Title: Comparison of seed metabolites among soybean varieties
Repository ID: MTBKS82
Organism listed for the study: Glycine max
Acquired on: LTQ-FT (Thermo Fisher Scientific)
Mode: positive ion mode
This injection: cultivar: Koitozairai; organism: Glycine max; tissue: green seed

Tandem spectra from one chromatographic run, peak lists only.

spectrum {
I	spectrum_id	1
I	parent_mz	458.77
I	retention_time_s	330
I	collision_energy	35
mz	abundance
290.76	1.00
374.66	0.26
206.90	0.16
}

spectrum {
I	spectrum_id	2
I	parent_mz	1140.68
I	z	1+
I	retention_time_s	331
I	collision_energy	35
mz	abundance
1081.62	1.00
1082.69	0.52
1121.66	0.35
1122.63	0.22
1083.67	0.21
1123.63	0.08
1084.80	0.06
1053.65	0.04
1010.57	0.03
}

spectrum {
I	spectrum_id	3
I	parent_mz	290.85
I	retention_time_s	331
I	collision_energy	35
mz	abundance
206.91	1.00
}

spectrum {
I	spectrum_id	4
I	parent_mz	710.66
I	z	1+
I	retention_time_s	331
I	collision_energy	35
mz	abundance
542.47	1.00
626.30	0.39
458.61	0.30
604.47	0.19
544.52	0.12
290.88	0.10
650.51	0.06
574.45	0.05
624.79	0.05
543.61	0.04
646.56	0.03
627.48	0.03
374.55	0.03
}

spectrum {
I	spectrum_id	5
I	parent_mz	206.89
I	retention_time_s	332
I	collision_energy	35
mz	abundance
122.94	1.00
}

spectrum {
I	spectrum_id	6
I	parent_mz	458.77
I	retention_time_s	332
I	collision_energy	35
mz	abundance
290.84	1.00
374.67	0.26
206.99	0.15
}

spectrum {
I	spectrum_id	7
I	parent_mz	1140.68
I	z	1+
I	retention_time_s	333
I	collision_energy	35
mz	abundance
1081.69	1.00
1082.71	0.60
1121.72	0.38
1122.71	0.22
1083.69	0.20
1123.76	0.11
1084.73	0.06
1010.65	0.05
1053.76	0.04
1054.81	0.04
}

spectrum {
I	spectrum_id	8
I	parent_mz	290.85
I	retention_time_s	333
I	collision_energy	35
mz	abundance
206.86	1.00
}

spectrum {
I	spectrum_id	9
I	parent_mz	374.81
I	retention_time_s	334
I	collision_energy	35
mz	abundance
290.76	1.00
308.08	0.21
314.95	0.04
}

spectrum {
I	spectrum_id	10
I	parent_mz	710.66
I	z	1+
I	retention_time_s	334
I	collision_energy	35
mz	abundance
542.56	1.00
458.56	0.28
626.57	0.24
625.90	0.15
290.92	0.12
604.45	0.11
541.88	0.09
544.55	0.06
627.76	0.05
650.64	0.05
374.62	0.04
574.46	0.04
543.60	0.03
646.53	0.03
}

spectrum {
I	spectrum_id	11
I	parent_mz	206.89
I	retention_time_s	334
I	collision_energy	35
mz	abundance
122.94	1.00
}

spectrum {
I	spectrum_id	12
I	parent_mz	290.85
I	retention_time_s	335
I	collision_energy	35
mz	abundance
206.89	1.00
}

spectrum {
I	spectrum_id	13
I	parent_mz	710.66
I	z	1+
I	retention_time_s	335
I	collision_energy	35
mz	abundance
542.48	1.00
458.58	0.33
626.58	0.20
625.94	0.15
290.92	0.10
604.39	0.08
624.95	0.05
646.60	0.05
544.62	0.04
574.53	0.04
543.56	0.03
}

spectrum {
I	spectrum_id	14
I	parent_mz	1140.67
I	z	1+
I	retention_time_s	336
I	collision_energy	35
mz	abundance
1081.66	1.00
1082.66	0.60
1121.65	0.36
1122.69	0.27
1083.71	0.21
1123.72	0.08
1010.57	0.05
1084.72	0.05
1053.70	0.04
}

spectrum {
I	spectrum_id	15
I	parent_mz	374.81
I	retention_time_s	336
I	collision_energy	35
mz	abundance
290.85	1.00
308.02	0.11
}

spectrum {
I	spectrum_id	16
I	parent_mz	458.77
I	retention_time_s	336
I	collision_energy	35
mz	abundance
290.84	1.00
374.61	0.25
206.93	0.18
}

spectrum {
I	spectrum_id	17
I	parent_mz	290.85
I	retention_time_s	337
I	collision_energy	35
mz	abundance
206.87	1.00
}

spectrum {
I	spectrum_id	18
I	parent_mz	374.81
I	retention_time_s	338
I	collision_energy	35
mz	abundance
290.78	1.00
308.09	0.10
}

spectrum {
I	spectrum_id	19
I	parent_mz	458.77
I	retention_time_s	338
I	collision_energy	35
mz	abundance
290.81	1.00
374.58	0.26
207.00	0.16
}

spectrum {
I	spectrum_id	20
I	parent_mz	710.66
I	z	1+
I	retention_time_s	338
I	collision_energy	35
mz	abundance
542.47	1.00
458.53	0.35
626.26	0.25
290.90	0.13
}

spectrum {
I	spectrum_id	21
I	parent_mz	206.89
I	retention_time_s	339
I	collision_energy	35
mz	abundance
122.96	1.00
}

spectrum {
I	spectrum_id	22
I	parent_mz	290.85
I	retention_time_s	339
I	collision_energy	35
mz	abundance
206.91	1.00
}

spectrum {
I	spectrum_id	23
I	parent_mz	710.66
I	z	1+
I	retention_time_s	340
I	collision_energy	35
mz	abundance
542.50	1.00
458.52	0.29
626.32	0.23
290.89	0.11
543.58	0.03
374.68	0.03
}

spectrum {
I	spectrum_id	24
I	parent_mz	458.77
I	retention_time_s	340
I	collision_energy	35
mz	abundance
290.81	1.00
374.62	0.23
206.96	0.14
}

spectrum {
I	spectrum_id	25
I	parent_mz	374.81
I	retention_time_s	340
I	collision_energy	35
mz	abundance
290.82	1.00
308.10	0.07
}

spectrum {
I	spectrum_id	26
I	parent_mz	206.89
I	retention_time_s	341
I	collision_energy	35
mz	abundance
122.95	1.00
}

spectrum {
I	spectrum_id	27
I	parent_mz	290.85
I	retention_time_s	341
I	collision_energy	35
mz	abundance
206.87	1.00
123.04	0.03
}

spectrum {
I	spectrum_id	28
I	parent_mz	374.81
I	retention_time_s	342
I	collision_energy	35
mz	abundance
290.81	1.00
308.10	0.07
}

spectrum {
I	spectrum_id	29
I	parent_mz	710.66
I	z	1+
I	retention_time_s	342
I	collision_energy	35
mz	abundance
542.45	1.00
458.51	0.30
626.29	0.21
290.82	0.10
543.55	0.05
}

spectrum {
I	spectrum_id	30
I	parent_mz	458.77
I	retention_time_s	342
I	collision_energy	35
mz	abundance
290.83	1.00
374.58	0.23
206.87	0.14
}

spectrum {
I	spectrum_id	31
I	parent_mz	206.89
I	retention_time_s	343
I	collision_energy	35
mz	abundance
122.99	1.00
}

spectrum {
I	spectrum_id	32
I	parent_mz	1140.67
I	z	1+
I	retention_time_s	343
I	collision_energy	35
mz	abundance
1081.65	1.00
1082.67	0.53
1121.69	0.41
1083.71	0.20
1122.66	0.18
1123.72	0.08
1084.77	0.05
1010.63	0.05
1053.63	0.03
}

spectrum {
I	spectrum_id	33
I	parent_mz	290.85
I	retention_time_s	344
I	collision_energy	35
mz	abundance
206.90	1.00
122.99	0.03
}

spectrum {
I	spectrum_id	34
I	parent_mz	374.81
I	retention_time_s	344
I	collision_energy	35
mz	abundance
308.02	1.00
290.77	0.65
199.19	0.28
198.17	0.20
}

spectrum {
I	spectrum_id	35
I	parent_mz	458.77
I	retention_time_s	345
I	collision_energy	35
mz	abundance
290.75	1.00
206.95	0.15
374.90	0.13
374.28	0.12
248.04	0.08
292.03	0.05
422.01	0.04
421.07	0.04
423.16	0.03
}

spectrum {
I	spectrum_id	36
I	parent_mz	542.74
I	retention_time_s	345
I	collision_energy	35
mz	abundance
458.57	1.00
290.85	0.23
459.49	0.08
496.71	0.03
}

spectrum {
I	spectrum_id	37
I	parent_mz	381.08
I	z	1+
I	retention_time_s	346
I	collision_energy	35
mz	abundance
311.95	1.00
247.93	0.86
209.13	0.24
362.06	0.13
250.02	0.12
290.15	0.11
313.96	0.10
210.99	0.09
312.94	0.09
210.05	0.06
249.05	0.04
}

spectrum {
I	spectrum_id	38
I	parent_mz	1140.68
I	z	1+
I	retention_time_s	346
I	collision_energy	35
mz	abundance
1081.67	1.00
1082.67	0.54
1121.72	0.35
1122.76	0.22
1083.66	0.21
1123.71	0.09
1084.67	0.06
1010.59	0.04
1053.59	0.04
1054.64	0.03
1124.70	0.03
}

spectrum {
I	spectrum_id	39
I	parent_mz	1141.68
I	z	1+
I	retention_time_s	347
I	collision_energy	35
mz	abundance
1081.69	1.00
1082.70	0.63
1121.72	0.36
1083.69	0.27
1122.65	0.25
1123.73	0.12
1084.71	0.07
1010.62	0.05
1124.79	0.04
1053.63	0.03
}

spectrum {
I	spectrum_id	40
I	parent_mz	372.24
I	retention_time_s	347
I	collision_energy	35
mz	abundance
198.15	1.00
154.19	0.10
199.13	0.08
282.24	0.04
}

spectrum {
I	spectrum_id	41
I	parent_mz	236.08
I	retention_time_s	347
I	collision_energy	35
mz	abundance
86.12	1.00
149.03	0.27
192.09	0.14
177.15	0.08
87.14	0.06
}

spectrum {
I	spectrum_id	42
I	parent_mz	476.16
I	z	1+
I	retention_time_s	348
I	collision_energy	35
mz	abundance
134.17	1.00
342.71	0.94
163.13	0.32
181.03	0.30
307.08	0.18
296.12	0.18
325.06	0.17
378.12	0.16
305.31	0.13
216.07	0.09
288.91	0.09
458.39	0.08
248.52	0.07
341.33	0.07
}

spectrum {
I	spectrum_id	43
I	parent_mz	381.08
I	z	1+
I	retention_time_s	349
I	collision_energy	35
mz	abundance
312.02	1.00
247.98	0.34
313.03	0.16
247.19	0.16
314.01	0.08
249.11	0.06
290.09	0.05
209.14	0.03
}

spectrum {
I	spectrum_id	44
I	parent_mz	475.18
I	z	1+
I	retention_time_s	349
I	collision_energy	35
mz	abundance
134.09	1.00
343.05	0.76
342.22	0.67
133.11	0.35
181.15	0.32
307.09	0.21
323.42	0.21
296.06	0.17
162.94	0.16
456.78	0.13
341.21	0.12
340.09	0.11
289.06	0.10
314.50	0.09
}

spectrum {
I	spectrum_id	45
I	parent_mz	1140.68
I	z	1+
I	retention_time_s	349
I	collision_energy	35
mz	abundance
1081.67	1.00
1082.68	0.52
1121.68	0.33
1122.69	0.21
1083.71	0.19
1123.76	0.08
1084.73	0.05
1053.61	0.04
1010.59	0.04
}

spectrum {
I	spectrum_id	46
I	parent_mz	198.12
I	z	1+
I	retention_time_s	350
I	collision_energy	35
mz	abundance
154.14	1.00
155.26	0.09
95.16	0.07
}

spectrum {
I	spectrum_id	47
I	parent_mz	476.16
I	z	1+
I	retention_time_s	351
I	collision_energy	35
mz	abundance
134.10	1.00
342.94	0.76
163.05	0.34
296.03	0.30
342.20	0.26
307.14	0.20
324.91	0.16
180.97	0.11
378.06	0.11
144.93	0.09
457.07	0.07
278.30	0.06
289.16	0.06
398.48	0.06
}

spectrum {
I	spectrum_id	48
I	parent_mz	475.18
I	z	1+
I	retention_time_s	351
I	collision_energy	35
mz	abundance
134.12	1.00
343.08	0.47
342.32	0.33
163.01	0.19
181.10	0.14
341.44	0.12
455.41	0.09
324.96	0.07
133.03	0.07
288.85	0.06
259.26	0.06
378.39	0.05
307.06	0.05
365.25	0.04
}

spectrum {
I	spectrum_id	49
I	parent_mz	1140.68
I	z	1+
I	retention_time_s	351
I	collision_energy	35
mz	abundance
1081.70	1.00
1082.70	0.53
1121.69	0.35
1083.67	0.27
1122.75	0.23
1123.71	0.10
1084.78	0.08
1010.63	0.04
1054.77	0.04
1111.59	0.03
1124.67	0.03
1053.82	0.03
}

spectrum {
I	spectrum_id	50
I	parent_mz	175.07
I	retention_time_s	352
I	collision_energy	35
mz	abundance
158.16	1.00
157.16	0.58
60.11	0.50
116.09	0.46
130.13	0.37
159.21	0.11
70.11	0.06
112.15	0.06
140.17	0.05
114.20	0.04
}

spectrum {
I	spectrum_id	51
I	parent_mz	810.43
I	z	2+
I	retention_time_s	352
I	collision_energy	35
mz	abundance
736.64	1.00
680.14	0.63
788.14	0.22
1164.60	0.22
737.56	0.21
666.06	0.18
681.14	0.14
1165.71	0.11
1221.61	0.11
793.37	0.09
1065.61	0.09
722.39	0.08
723.05	0.07
727.75	0.06
}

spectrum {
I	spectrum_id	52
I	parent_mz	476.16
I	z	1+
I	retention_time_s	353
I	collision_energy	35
mz	abundance
134.15	1.00
343.09	0.84
184.22	0.58
341.97	0.34
296.09	0.31
163.08	0.26
306.97	0.21
181.21	0.18
341.11	0.14
305.32	0.13
326.21	0.12
185.19	0.09
329.14	0.09
222.16	0.09
}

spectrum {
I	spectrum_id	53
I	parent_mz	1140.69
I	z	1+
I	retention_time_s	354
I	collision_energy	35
mz	abundance
1081.63	1.00
1082.69	0.51
1121.70	0.33
1122.69	0.20
1083.71	0.20
1123.72	0.09
1084.78	0.06
1010.48	0.04
1011.65	0.03
}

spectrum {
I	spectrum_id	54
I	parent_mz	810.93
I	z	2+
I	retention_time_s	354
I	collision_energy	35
mz	abundance
736.41	1.00
680.12	0.96
737.14	0.90
1164.62	0.27
666.10	0.25
788.28	0.24
722.74	0.21
681.10	0.19
1165.67	0.15
1221.63	0.14
727.65	0.12
666.87	0.12
1066.67	0.11
1222.53	0.10
}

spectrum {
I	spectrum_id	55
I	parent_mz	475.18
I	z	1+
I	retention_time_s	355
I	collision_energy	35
mz	abundance
184.19	1.00
341.02	0.14
134.23	0.09
342.09	0.06
163.04	0.05
185.21	0.04
329.20	0.04
}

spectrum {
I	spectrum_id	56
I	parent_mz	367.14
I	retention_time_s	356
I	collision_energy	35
mz	abundance
184.13	1.00
104.20	0.65
198.14	0.34
105.14	0.06
185.14	0.04
309.22	0.03
}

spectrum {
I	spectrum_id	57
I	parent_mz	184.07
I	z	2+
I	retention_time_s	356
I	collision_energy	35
mz	abundance
86.14	1.00
125.03	0.26
60.13	0.14
167.08	0.05
87.15	0.05
166.23	0.04
}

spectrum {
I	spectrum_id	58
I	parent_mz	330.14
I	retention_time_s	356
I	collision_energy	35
mz	abundance
184.08	1.00
}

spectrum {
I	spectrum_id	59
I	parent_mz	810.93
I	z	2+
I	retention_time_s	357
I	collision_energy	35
mz	abundance
736.64	1.00
680.10	0.73
737.61	0.25
1164.63	0.21
788.10	0.20
1165.62	0.17
666.57	0.16
681.01	0.15
722.36	0.13
665.96	0.10
1221.62	0.09
723.01	0.09
1222.69	0.08
1065.56	0.07
}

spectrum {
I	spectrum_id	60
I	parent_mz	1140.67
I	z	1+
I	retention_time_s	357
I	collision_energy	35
mz	abundance
1081.69	1.00
1082.68	0.53
1121.64	0.51
1122.71	0.23
1083.69	0.22
1123.70	0.07
1084.73	0.07
1124.81	0.04
1010.56	0.04
1111.68	0.03
}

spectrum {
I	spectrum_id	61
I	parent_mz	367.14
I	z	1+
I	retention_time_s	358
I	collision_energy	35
mz	abundance
184.13	1.00
104.22	0.59
198.09	0.22
105.32	0.07
185.18	0.04
308.27	0.04
307.37	0.03
}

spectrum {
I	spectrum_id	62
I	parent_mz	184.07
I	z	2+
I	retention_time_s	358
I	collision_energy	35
mz	abundance
86.13	1.00
125.00	0.31
60.16	0.13
87.08	0.06
166.07	0.04
}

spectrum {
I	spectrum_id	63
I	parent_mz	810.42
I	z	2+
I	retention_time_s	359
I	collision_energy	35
mz	abundance
736.67	1.00
680.14	0.61
788.26	0.20
737.68	0.14
1164.56	0.14
665.86	0.10
1221.68	0.09
1165.59	0.09
723.08	0.09
1065.58	0.08
680.97	0.08
722.24	0.07
666.65	0.06
793.82	0.06
}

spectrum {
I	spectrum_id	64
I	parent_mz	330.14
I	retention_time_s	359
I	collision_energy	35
mz	abundance
184.24	1.00
311.26	0.07
}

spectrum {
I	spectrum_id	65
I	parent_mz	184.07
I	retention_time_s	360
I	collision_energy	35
mz	abundance
86.12	1.00
125.08	0.32
60.16	0.14
87.14	0.06
166.14	0.04
71.08	0.04
}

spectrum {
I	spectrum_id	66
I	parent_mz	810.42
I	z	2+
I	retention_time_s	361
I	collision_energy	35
mz	abundance
736.63	1.00
680.07	0.54
1164.62	0.22
737.59	0.17
666.27	0.16
722.72	0.13
788.13	0.13
681.10	0.11
1165.64	0.10
1221.62	0.10
1065.65	0.07
994.57	0.07
793.69	0.06
1066.58	0.06
}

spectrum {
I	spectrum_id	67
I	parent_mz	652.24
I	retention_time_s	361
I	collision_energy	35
mz	abundance
324.94	1.00
288.78	0.48
504.18	0.45
486.68	0.42
635.74	0.19
368.58	0.19
471.93	0.16
607.77	0.16
307.24	0.14
518.82	0.11
326.11	0.11
310.09	0.10
269.14	0.10
505.33	0.08
}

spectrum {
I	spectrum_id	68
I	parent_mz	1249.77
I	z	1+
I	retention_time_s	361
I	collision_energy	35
mz	abundance
1101.48	1.00
1102.51	0.23
665.45	0.05
}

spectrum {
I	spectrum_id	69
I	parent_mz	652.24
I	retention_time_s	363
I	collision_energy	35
mz	abundance
324.91	1.00
486.56	0.43
607.35	0.29
307.19	0.16
289.40	0.14
451.02	0.09
416.26	0.09
271.11	0.09
342.90	0.08
487.60	0.07
485.79	0.07
616.08	0.07
288.72	0.06
457.35	0.06
}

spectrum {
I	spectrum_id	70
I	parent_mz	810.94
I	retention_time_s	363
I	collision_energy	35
mz	abundance
737.06	1.00
680.05	0.92
736.37	0.87
666.56	0.25
681.02	0.25
722.48	0.22
788.10	0.18
723.29	0.17
793.27	0.17
727.71	0.13
789.06	0.11
665.85	0.11
737.89	0.11
794.23	0.10
}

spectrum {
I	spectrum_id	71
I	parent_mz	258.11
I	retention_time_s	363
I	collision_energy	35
mz	abundance
104.13	1.00
105.23	0.06
}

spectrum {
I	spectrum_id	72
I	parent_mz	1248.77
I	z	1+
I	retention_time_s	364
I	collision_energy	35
mz	abundance
1101.65	1.00
1101.02	0.39
665.41	0.09
1099.29	0.07
968.48	0.06
953.73	0.05
485.55	0.05
745.30	0.05
1043.51	0.04
1099.90	0.03
}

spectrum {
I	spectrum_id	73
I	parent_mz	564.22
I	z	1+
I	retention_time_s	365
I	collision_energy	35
mz	abundance
255.06	1.00
416.80	0.41
324.98	0.06
162.95	0.05
255.95	0.04
}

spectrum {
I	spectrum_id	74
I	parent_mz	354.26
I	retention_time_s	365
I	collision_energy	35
mz	abundance
207.05	1.00
104.18	0.55
148.16	0.08
}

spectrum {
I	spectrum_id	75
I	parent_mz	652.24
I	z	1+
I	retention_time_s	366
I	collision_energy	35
mz	abundance
325.03	1.00
486.43	0.44
288.86	0.38
606.70	0.19
246.97	0.17
307.15	0.15
468.97	0.15
487.26	0.13
342.51	0.13
504.22	0.08
633.97	0.06
292.14	0.06
454.80	0.04
607.36	0.04
}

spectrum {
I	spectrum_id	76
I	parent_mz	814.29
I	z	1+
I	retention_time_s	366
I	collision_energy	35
mz	abundance
486.82	1.00
324.96	0.93
652.02	0.43
504.92	0.42
342.82	0.16
738.30	0.05
271.13	0.05
504.11	0.04
487.86	0.03
289.29	0.03
790.49	0.03
306.76	0.03
450.72	0.03
}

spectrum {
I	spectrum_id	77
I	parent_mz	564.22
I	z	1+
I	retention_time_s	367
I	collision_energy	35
mz	abundance
255.02	1.00
416.95	0.27
416.27	0.04
324.71	0.03
}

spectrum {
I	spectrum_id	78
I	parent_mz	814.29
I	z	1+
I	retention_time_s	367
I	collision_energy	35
mz	abundance
486.83	1.00
325.04	0.69
504.75	0.29
652.07	0.23
342.80	0.15
324.42	0.11
450.70	0.05
651.43	0.04
738.27	0.04
288.85	0.04
271.05	0.04
310.18	0.04
487.80	0.04
}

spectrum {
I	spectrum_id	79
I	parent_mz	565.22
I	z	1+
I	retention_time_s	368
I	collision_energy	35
mz	abundance
254.96	1.00
416.83	0.39
417.84	0.06
256.10	0.04
163.16	0.03
}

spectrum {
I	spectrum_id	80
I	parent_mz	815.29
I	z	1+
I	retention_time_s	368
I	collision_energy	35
mz	abundance
486.87	1.00
324.95	0.56
652.00	0.31
504.91	0.28
342.78	0.13
488.02	0.10
324.23	0.08
326.06	0.06
504.16	0.05
289.04	0.05
271.09	0.04
653.05	0.04
505.94	0.03
310.15	0.03
}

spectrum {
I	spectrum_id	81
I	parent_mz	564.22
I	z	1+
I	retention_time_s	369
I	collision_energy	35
mz	abundance
255.02	1.00
416.87	0.26
324.89	0.04
162.95	0.04
}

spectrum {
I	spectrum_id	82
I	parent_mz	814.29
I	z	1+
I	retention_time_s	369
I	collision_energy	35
mz	abundance
486.94	1.00
324.88	0.89
504.79	0.42
652.10	0.38
486.32	0.15
343.06	0.14
342.34	0.04
289.19	0.04
505.87	0.03
}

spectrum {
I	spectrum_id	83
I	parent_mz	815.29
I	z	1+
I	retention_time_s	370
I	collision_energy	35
mz	abundance
486.94	1.00
324.91	0.88
504.83	0.42
651.97	0.29
342.75	0.20
486.30	0.19
488.06	0.15
505.81	0.07
325.91	0.07
288.90	0.05
653.04	0.05
306.81	0.04
271.17	0.04
343.78	0.03
}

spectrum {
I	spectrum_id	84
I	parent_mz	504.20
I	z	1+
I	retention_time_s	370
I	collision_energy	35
mz	abundance
148.09	1.00
}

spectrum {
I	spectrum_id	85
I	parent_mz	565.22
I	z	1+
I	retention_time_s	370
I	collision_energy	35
mz	abundance
254.93	1.00
416.84	0.39
256.08	0.08
324.87	0.05
163.13	0.04
}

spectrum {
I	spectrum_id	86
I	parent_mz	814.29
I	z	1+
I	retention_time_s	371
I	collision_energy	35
mz	abundance
486.93	1.00
324.96	0.68
504.81	0.31
652.02	0.25
342.87	0.14
324.33	0.10
504.21	0.07
486.01	0.07
289.02	0.06
306.85	0.04
271.13	0.03
310.17	0.03
}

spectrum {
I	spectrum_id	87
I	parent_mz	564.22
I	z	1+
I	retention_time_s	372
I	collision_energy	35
mz	abundance
254.99	1.00
416.86	0.35
324.89	0.06
163.13	0.04
}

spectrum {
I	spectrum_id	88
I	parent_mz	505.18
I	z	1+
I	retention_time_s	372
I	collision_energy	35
mz	abundance
148.09	1.00
486.94	0.32
324.99	0.32
486.33	0.11
342.93	0.11
162.96	0.07
149.13	0.05
324.25	0.03
}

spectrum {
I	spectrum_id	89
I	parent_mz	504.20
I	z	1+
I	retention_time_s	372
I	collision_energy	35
mz	abundance
148.05	1.00
324.84	0.05
}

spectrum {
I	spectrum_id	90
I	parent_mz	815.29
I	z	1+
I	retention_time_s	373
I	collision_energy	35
mz	abundance
486.85	1.00
324.87	0.90
504.79	0.38
651.93	0.33
487.87	0.19
342.93	0.18
653.11	0.08
326.02	0.06
288.93	0.06
505.96	0.06
343.97	0.04
310.21	0.03
}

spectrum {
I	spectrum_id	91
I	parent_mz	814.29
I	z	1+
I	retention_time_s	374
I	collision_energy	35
mz	abundance
486.82	1.00
324.93	0.75
504.76	0.31
652.17	0.26
342.75	0.12
738.29	0.06
289.01	0.05
737.35	0.05
487.76	0.05
651.45	0.05
}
